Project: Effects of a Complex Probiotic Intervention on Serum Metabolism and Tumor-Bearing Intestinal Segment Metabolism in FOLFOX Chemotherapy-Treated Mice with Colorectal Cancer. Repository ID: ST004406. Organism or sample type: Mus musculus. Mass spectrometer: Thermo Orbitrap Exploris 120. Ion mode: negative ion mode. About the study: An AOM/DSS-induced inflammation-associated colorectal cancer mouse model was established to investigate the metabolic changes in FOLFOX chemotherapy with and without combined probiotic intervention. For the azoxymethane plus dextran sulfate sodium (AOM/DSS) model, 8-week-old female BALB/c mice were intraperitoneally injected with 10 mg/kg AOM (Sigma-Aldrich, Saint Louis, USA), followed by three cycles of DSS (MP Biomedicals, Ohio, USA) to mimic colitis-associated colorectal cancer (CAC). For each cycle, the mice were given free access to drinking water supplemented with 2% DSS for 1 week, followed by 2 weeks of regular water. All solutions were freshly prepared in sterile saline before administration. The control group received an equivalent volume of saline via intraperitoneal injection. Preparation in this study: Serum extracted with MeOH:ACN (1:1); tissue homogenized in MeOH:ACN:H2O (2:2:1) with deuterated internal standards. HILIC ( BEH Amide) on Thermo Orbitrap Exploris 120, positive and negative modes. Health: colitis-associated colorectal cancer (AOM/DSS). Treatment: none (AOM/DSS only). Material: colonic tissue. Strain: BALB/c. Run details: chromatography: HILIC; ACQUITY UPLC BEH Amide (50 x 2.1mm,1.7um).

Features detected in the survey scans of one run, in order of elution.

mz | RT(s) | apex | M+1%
200.060 | 124 | 1.1e6 | -
215.072 | 124 | 6.5e5 | -
598.370 | 124 | 6.3e5 | -
174.016 | 124 | 2.2e5 | -
288.964 | 124 | 2.1e5 | -
301.071 | 124 | 2.1e5 | -
540.299 | 124 | 1.9e5 | -
287.056 | 124 | 8.0e5 | -
296.072 | 125 | 2.2e6 | 9
286.176 | 125 | 1.7e6 | -
349.171 | 125 | 9.7e5 | -
249.078 | 125 | 8.8e5 | -
284.061 | 125 | 6.3e5 | -
269.053 | 125 | 2.8e5 | -
233.077 | 125 | 2.4e5 | -
197.066 | 125 | 2.3e5 | -
438.048 | 125 | 2.1e5 | -
377.166 | 125 | 2.1e5 | -
248.082 | 125 | 2.0e5 | -
453.284 | 126 | 1.5e6 | 31
279.134 | 126 | 7.1e5 | 12
407.177 | 126 | 4.8e5 | -
257.175 | 126 | 4.0e5 | 19
422.074 | 126 | 3.5e5 | -
400.092 | 126 | 3.0e5 | -
244.025 | 126 | 2.9e5 | -
344.181 | 126 | 2.7e5 | -
369.227 | 126 | 2.3e6 | 23
287.186 | 126 | 1.9e6 | 17
255.159 | 126 | 1.3e6 | 16
216.989 | 126 | 5.6e5 | -
350.181 | 126 | 5.0e5 | -
235.039 | 126 | 3.7e5 | -
171.040 | 126 | 3.4e5 | -
556.324 | 126 | 3.2e5 | -
287.013 | 126 | 3.0e5 | -
291.044 | 126 | 2.9e5 | -
214.015 | 126 | 2.3e5 | -
232.963 | 126 | 2.3e5 | -
302.987 | 126 | 2.2e5 | -
